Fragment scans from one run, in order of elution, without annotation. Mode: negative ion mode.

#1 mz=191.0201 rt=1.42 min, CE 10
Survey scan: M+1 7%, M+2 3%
TOP [60-100%]: [59.3849	60.2267	111.0102]
HIGH [25-60%]: [50.5017	131.7340	137.2250]

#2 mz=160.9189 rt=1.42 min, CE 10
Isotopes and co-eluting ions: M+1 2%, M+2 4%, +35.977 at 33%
TOP [60-100%]: [144.8891]

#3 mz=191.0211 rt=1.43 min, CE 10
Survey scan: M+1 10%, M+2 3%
TOP [60-100%]: [60.0603	63.9871	162.8974]
HIGH [25-60%]: [63.0192	66.9928	191.0186]

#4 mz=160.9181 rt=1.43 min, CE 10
TOP [60-100%]: [72.9382]

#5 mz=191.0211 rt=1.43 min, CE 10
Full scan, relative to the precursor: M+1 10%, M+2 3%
TOP [60-100%]: [111.0074]

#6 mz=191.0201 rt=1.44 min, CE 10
TOP [60-100%]: [101.9354	111.0102]
HIGH [25-60%]: [164.8969	186.7958]

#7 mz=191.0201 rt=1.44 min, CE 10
TOP [60-100%]: [111.0100	111.0145	156.9100]
HIGH [25-60%]: [102.9462]
MID [5-25%]: [102.9311	102.9507]

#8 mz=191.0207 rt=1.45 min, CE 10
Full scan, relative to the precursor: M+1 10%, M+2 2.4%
TOP [60-100%]: [96.9295	148.8811	191.0232]
HIGH [25-60%]: [111.0087	117.9917	120.9571	151.9089	161.8929]

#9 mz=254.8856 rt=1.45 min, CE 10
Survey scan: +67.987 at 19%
TOP [60-100%]: [105.4075	159.9075]

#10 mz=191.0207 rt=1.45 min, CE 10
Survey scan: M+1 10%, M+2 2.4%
TOP [60-100%]: [118.9222]

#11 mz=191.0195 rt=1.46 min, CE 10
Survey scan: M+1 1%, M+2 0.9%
TOP [60-100%]: [84.1227	85.6794	89.1233	106.6389	181.7026]
HIGH [25-60%]: [69.9347	170.4077]

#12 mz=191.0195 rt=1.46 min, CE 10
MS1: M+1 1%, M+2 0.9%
TOP [60-100%]: [85.0291]
HIGH [25-60%]: [102.9495	148.8977	150.9099]

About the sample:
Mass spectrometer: Waters SYNAPT G2-S
